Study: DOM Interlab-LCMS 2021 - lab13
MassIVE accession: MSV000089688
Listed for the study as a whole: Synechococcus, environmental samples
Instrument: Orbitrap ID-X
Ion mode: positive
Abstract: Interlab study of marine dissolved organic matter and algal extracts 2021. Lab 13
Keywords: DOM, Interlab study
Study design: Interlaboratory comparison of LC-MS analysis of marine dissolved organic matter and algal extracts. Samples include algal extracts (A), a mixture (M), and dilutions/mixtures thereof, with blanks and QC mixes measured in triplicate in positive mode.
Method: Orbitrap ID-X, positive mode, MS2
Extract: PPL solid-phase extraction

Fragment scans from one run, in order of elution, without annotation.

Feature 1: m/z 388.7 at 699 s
95.2	5
109.2	5
243.4	5
261.4	14
265.4	4
279.5	11
289.5	100
290.5	15
307.5	23
321.5	33
322.5	7
339.6	8
347.5	12
353.6	6
388.7	5

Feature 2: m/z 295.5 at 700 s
69.1	15
95.2	17
107.2	15
109.2	49
121.2	15
123.2	11
135.3	12
137.2	15
147.3	11
149.3	56
189.4	14
207.3	19
235.4	45
263.4	100
277.5	31
295.5	24

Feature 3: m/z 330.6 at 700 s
69.1	41
81.2	47
83.2	35
95.2	41
109.2	57
111.2	52
121.2	41
123.2	39
125.2	53
135.3	45
189.3	42
217.4	100
235.4	54
263.5	41
271.4	49
281.5	73

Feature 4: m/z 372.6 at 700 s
95.1	21
95.2	22
109.2	17
109.2	25
121.2	13
123.2	16
137.2	19
139.2	62
173.5	17
235.2	13
259.5	15
277.5	31
287.5	23
305.5	100
306.5	18
323.5	40
337.6	24
355.6	22
372.7	29

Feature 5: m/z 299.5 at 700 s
81.2	13
95.2	25
107.2	14
109.2	25
121.2	13
123.2	17
163.3	18
165.3	18
173.5	16
205.4	17
209.4	13
226.4	26
250.4	23
268.5	22
268.5	24
283.5	100

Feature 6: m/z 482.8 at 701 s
89.1	81
95.2	58
104.2	49
107.2	46
109.2	40
121.2	36
133.2	57
133.2	38
149.2	36
163.3	36
184.3	80
263.4	35
277.4	36
283.5	100
285.5	32
401.6	45
433.7	69
441.7	29
447.7	39
447.7	42
465.7	41
482.8	35

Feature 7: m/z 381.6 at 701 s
81.2	9
93.2	8
95.2	11
109.2	9
109.2	11
121.2	11
123.2	8
133.2	10
137.2	9
163.2	9
173.5	40
179.3	14
331.6	8
359.4	5
365.6	11
381.5	8
381.6	100

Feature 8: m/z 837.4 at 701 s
95.2	10
109.2	10
127.2	6
143.4	5
173.5	58
173.6	11
195.7	5
235.6	5
245.5	7
254.0	5
263.5	12
313.6	100
314.6	30
337.6	36
338.6	8
463.8	6
539.8	12
563.8	8
576.1	33
577.1	21
593.1	7
806.2	7

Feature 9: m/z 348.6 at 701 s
69.1	56
83.2	28
97.2	31
111.2	74
125.2	40
125.2	49
129.2	93
143.2	100
143.2	23
157.2	37
157.3	24
175.3	99
189.3	44
203.3	81
307.5	36
317.5	29

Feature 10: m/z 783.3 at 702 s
173.5	27
290.5	15
308.5	10
313.6	16
364.6	5
382.6	5
383.6	4
621.1	88
622.1	44
783.3	100

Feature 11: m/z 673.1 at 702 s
81.2	8
83.2	7
85.1	9
91.1	8
95.2	9
97.2	7
105.2	7
109.2	9
145.2	7
146.9	7
163.2	7
173.5	9
239.5	21
240.5	6
303.5	6
313.6	100
314.6	24
331.6	45
332.6	12
578.9	5
637.9	7
673.0	18

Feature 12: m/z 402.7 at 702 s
81.2	10
95.2	12
109.2	11
121.2	17
135.3	13
193.3	14
195.3	9
257.4	10
275.5	59
276.5	11
289.5	13
303.5	39
321.5	100
322.5	19
335.6	29
353.6	40
402.7	5

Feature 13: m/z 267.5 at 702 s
57.1	21
81.2	25
93.2	19
95.2	28
107.2	20
109.2	23
119.2	20
133.2	29
137.2	17
189.4	46
207.4	32
217.4	27
235.4	100
239.4	25
249.4	41
267.5	83

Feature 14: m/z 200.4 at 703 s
56.0	3
57.1	15
58.7	2
70.7	2
71.2	3
74.1	5
77.0	2
88.2	20
90.3	2
102.2	12
113.0	2
115.1	5
118.1	8
129.3	2
138.1	7
159.1	7
171.3	3
173.5	4
173.5	5
188.1	2
200.3	28
200.4	100

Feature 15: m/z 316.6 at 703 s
81.2	7
93.2	6
95.2	8
109.2	8
173.5	6
181.3	5
182.3	12
203.4	5
239.4	27
249.4	22
252.4	16
267.5	100
268.5	9
270.4	24
285.4	6
316.6	5

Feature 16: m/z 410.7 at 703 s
143.2	43
147.3	29
163.2	36
163.3	31
213.4	23
231.4	29
283.5	27
301.5	44
311.5	23
329.5	51
333.5	88
343.5	30
361.6	100
369.6	25
393.6	30
410.6	26
410.7	16

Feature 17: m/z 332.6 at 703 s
113.2	4
121.2	5
181.3	27
223.4	10
233.4	4
251.4	23
255.4	5
269.4	100
270.4	12
283.5	22

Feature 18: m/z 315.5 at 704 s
81.2	9
93.2	8
95.2	11
97.2	11
113.2	10
121.2	12
125.2	8
163.3	10
181.3	56
187.3	9
223.4	18
233.4	11
251.4	66
267.5	22
269.4	100
270.4	8

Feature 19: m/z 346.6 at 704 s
67.1	15
69.1	13
81.2	20
83.2	14
95.2	20
109.2	100
123.2	22
125.2	15
127.2	17
129.2	15
173.3	40
187.3	30
237.4	13
251.4	24
297.5	47
329.6	14

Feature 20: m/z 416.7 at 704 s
95.2	28
109.2	33
111.2	27
121.2	40
125.2	25
136.2	56
165.3	27
283.5	38
289.5	43
297.6	28
303.5	100
321.6	32
335.6	34
349.6	54
367.6	48
399.6	32
399.7	15
416.7	34
416.8	60

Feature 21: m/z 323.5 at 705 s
95.2	4
109.2	6
165.3	4
173.5	5
207.3	13
209.4	6
249.4	10
263.4	99
264.4	9
273.5	5
283.5	17
291.4	100
291.5	12
292.5	10
323.5	25
323.5	5

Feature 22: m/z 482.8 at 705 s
71.2	8
81.2	11
89.1	22
95.2	17
97.2	7
107.2	10
109.2	14
123.2	9
133.2	15
171.3	8
173.5	21
211.4	23
283.5	39
285.5	100
286.5	13
303.6	35
415.7	7
433.7	12
441.7	7
465.7	8
482.7	10
482.7	5

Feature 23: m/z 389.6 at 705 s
95.2	20
119.2	16
133.2	32
173.5	31
181.3	56
205.3	28
273.4	28
290.5	19
305.4	23
313.5	100
314.5	18
322.5	24
357.5	19
358.6	26
389.6	34
389.6	73
389.7	9

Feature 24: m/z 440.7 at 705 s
71.2	38
85.2	46
89.1	94
95.2	38
105.1	34
107.2	55
121.2	34
133.2	64
133.2	40
163.2	85
173.5	48
243.4	68
283.5	38
331.5	36
340.7	34
391.6	71
399.6	42
405.6	43
423.7	36
423.8	100
440.7	41
440.8	70

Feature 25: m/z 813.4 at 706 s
95.2	6
109.2	5
173.5	15
173.5	7
239.5	8
313.6	100
314.6	69
315.6	13
454.8	6
539.8	6
540.8	17
541.8	8
552.1	24
553.1	48
554.1	21

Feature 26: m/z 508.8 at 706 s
95.2	46
109.2	47
123.2	36
133.2	51
163.2	40
173.5	64
173.5	100
177.3	44
191.3	35
193.3	38
201.3	39
203.3	35
207.3	34
211.4	41
283.5	45
299.5	91
443.7	36
461.7	36
461.7	41
475.7	62
475.8	40
493.8	41

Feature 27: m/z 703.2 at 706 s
87.1	7
89.1	6
117.2	5
133.2	4
145.2	100
146.2	12
173.5	5
203.3	5
703.2	8

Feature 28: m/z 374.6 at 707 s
81.2	26
95.2	65
107.2	29
109.2	37
113.2	24
140.2	15
149.3	29
159.2	23
167.3	24
173.5	35
275.4	55
279.5	36
293.5	28
307.5	81
325.5	38
343.5	35
343.6	100

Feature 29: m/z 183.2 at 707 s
57.0	14
60.0	24
73.0	9
79.1	6
81.2	7
88.9	4
91.0	8
95.2	9
101.1	20
109.2	6
114.1	87
119.1	100
123.2	10
132.1	11
142.1	11
142.1	65
146.9	5
155.1	15
160.1	7
168.3	4
173.5	8
183.3	6

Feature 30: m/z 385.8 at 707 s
81.2	5
95.2	4
109.2	5
123.2	4
133.2	4
319.5	8
324.6	100
325.7	18
369.6	5
385.6	5
385.8	18

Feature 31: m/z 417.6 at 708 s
81.2	18
95.2	27
109.2	23
111.2	21
129.2	26
133.2	19
167.3	25
171.3	33
195.3	19
201.3	61
227.4	26
337.5	19
369.6	23
401.6	23
417.6	100
417.6	89
417.7	32

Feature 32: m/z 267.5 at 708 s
57.1	12
69.1	7
81.2	8
95.2	9
99.1	100
119.2	12
133.2	17
137.2	15
137.2	6
140.1	5
147.3	8
189.4	23
217.4	9
225.4	7
235.4	26
249.4	12
267.4	8
267.5	29

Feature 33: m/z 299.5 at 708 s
69.1	42
81.2	38
83.2	18
95.2	35
97.2	22
99.2	24
109.2	30
133.2	20
137.2	33
147.3	21
151.3	22
203.4	39
221.4	74
239.4	24
249.4	89
267.5	100

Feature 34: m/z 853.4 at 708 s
95.2	6
109.2	5
153.3	7
173.5	5
183.3	12
251.5	10
279.5	17
280.5	5
313.6	50
314.6	20
353.6	36
354.6	11
539.8	6
579.9	4
592.1	97
593.1	100

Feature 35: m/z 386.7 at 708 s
95.2	21
107.2	20
109.2	24
121.2	23
133.2	18
170.3	25
173.5	21
319.5	42
325.7	100
327.5	19
337.6	22
345.5	23
351.6	23
355.5	18
369.6	18
386.6	17
386.6	55
386.8	38

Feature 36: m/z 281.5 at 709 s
81.2	32
95.2	30
107.2	26
109.2	28
111.2	18
119.2	20
133.2	19
137.2	100
137.2	18
151.3	25
173.5	22
221.4	21
249.4	51
249.4	64
267.4	25
281.5	74

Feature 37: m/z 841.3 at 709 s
125.2	17
146.8	10
171.3	7
173.5	12
189.3	16
205.9	7
227.4	60
228.4	15
245.4	89
246.4	18
311.6	85
312.6	25
313.6	22
314.6	12
339.6	11
340.6	10
481.8	100
482.8	58
567.4	9
578.1	8
616.1	13
638.4	7

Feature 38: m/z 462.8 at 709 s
93.2	32
95.2	38
109.2	46
119.2	37
123.2	39
133.2	52
135.3	36
161.3	40
171.3	32
173.5	100
177.3	39
205.3	34
387.6	46
397.6	41
415.6	71
415.7	57
429.7	40
429.7	48
431.6	33
431.7	35
447.7	60
447.7	42

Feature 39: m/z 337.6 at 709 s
105.2	4
119.2	23
133.2	11
161.3	16
245.4	15
255.4	4
273.5	100
274.5	13
305.5	15
337.5	9

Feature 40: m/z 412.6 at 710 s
69.1	5
81.2	5
93.2	5
95.2	7
105.1	25
107.2	5
109.2	7
111.2	12
125.2	5
143.2	15
149.2	5
163.2	100
164.2	8
173.5	8
215.3	83
216.3	6
363.6	8

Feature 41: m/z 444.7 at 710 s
69.1	18
81.2	17
107.2	22
109.2	17
109.2	26
121.2	17
149.2	17
167.2	18
173.5	20
173.5	18
317.4	22
345.5	43
377.6	50
377.6	18
395.6	23
403.6	16
409.7	13
427.7	28
444.7	35
444.7	20
444.8	100

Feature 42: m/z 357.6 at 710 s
67.1	29
69.1	23
81.2	45
95.2	48
107.2	18
109.2	44
121.2	29
123.2	22
135.3	24
147.3	23
279.5	28
289.5	56
293.5	28
307.5	100
357.6	30
357.6	28

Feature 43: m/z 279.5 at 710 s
69.1	10
81.2	9
95.2	16
107.2	8
109.2	22
121.2	9
135.3	8
137.2	30
149.3	8
151.3	7
201.2	3
219.3	44
219.4	8
220.3	7
247.4	17
261.5	9
279.4	100
279.5	10
279.5	44

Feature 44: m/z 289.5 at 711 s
57.1	41
81.2	9
95.2	8
100.2	15
109.2	8
121.2	7
135.2	5
156.3	27
173.5	10
229.3	7
229.4	12
247.4	19
257.4	15
271.4	8
289.4	8
289.5	100
289.5	20

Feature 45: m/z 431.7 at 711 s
81.2	19
95.2	24
107.2	15
109.2	29
121.2	21
123.2	17
133.2	22
135.3	16
147.3	15
149.2	16
149.3	16
171.3	15
270.5	45
399.6	17
413.6	18
431.6	82
431.7	100
431.7	30
431.8	12

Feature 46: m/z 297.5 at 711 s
69.1	31
81.2	19
83.2	16
95.2	34
107.2	16
109.2	79
121.2	28
123.2	26
135.3	16
137.2	42
149.3	35
203.4	19
233.5	20
261.5	19
279.5	100
297.5	16

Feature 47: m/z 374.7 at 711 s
81.2	44
95.2	43
109.2	30
115.2	12
123.2	23
135.3	19
140.2	9
233.4	18
243.5	19
261.5	37
279.5	48
289.5	53
293.5	43
293.5	51
307.5	100
325.5	21
339.6	54
357.6	18

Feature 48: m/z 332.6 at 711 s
81.2	20
95.2	30
113.2	40
115.2	9
121.2	23
127.2	45
139.2	21
141.2	46
165.2	35
195.4	40
205.4	31
223.4	68
233.4	31
251.4	81
269.4	100
283.5	66
301.5	23
332.7	72

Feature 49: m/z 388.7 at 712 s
95.1	5
95.2	5
123.2	6
247.4	21
261.4	10
265.4	7
279.5	30
280.5	5
289.5	100
290.5	17
307.5	15
321.5	58
322.5	11
339.6	11
353.6	9
357.6	6
388.7	5

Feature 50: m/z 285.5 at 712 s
69.1	43
83.2	20
93.2	24
95.2	30
97.2	26
107.2	21
109.2	30
119.2	22
121.2	22
133.2	38
189.4	52
207.4	40
221.4	38
235.4	62
253.4	41
271.5	100

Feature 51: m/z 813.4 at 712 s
95.2	4
239.5	9
313.6	100
314.6	28
465.7	5
539.8	14
540.8	5
552.1	42
553.1	26

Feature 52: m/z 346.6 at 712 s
81.2	30
95.2	28
109.2	24
121.2	20
135.3	23
139.2	15
201.4	73
203.4	12
219.4	79
221.4	12
247.4	15
251.4	100
252.5	12
253.5	12
265.4	24
297.5	24

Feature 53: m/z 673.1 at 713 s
81.2	4
83.2	5
85.1	6
91.1	7
95.2	8
97.1	4
97.2	4
109.2	5
127.2	4
145.2	7
163.2	8
173.5	6
239.5	25
240.5	5
257.5	6
313.6	100
314.6	23
331.6	66
332.6	16

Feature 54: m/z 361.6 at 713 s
95.2	16
109.2	19
149.2	26
191.3	24
219.3	15
221.4	15
231.3	32
273.4	49
287.4	26
311.5	15
321.5	42
329.5	82
331.5	21
343.6	15
361.6	100
361.6	23

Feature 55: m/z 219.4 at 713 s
81.2	11
91.1	9
93.2	11
97.1	4
115.1	5
119.2	8
121.2	17
131.2	10
133.2	8
135.3	14
145.2	11
146.8	6
146.9	7
146.9	5
159.3	13
173.3	11
173.5	8
196.2	4
201.4	40
219.4	19
219.4	100
219.4	23

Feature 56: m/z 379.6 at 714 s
69.1	4
95.2	6
109.2	4
119.2	4
121.2	4
133.2	4
173.5	13
173.5	4
232.3	5
250.3	4
331.5	4
347.5	4
363.6	4
379.6	4
379.6	8
379.6	100

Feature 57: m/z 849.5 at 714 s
108.7	6
109.2	9
112.0	7
115.2	20
117.2	100
128.2	7
132.3	7
142.2	10
148.6	7
151.5	8
172.7	9
173.5	99
173.6	26
175.3	80
178.8	9
225.0	10
233.4	36
234.4	16
249.6	10
261.2	9
291.5	18
849.5	29

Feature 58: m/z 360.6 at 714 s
81.2	39
95.2	49
109.2	46
121.2	35
129.1	16
133.2	30
261.4	32
265.5	38
273.4	36
279.5	31
283.4	38
293.5	84
301.5	38
311.5	35
311.5	100
329.5	99
343.5	37
360.7	20

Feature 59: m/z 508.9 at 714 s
81.2	16
95.2	15
109.2	12
121.2	28
123.2	12
135.3	22
149.3	12
173.5	15
219.4	50
237.5	100
238.5	22
255.5	20
311.6	98
312.6	26
329.6	73
330.6	25
441.7	4
473.7	6
491.8	5
491.8	5
508.8	5

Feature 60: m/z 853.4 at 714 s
95.2	6
121.2	4
153.3	6
169.3	4
173.5	30
173.6	5
183.3	16
251.5	12
261.5	8
279.5	19
280.5	5
313.6	60
314.6	20
353.6	32
354.6	9
539.8	5
592.1	100
593.1	90

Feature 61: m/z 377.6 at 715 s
69.1	54
81.2	47
83.2	55
95.2	67
97.2	42
109.2	73
111.2	27
121.2	26
147.3	32
245.5	43
263.5	49
299.6	27
337.5	51
345.5	29
377.6	85
377.6	100

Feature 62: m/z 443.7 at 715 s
69.1	12
81.2	14
95.2	18
107.2	12
109.2	12
109.2	27
119.2	12
121.2	20
123.2	13
133.2	16
135.1	10
144.2	79
145.2	12
149.2	16
173.5	27
176.2	80
178.2	14
395.6	15
425.7	13
443.6	27
443.7	100
443.7	22

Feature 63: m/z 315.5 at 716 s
81.2	11
85.1	6
93.2	8
95.2	17
107.2	8
109.2	9
111.2	34
121.2	12
135.3	7
177.3	11
187.3	9
195.4	50
223.4	24
251.4	77
269.4	100
270.4	8
283.5	7
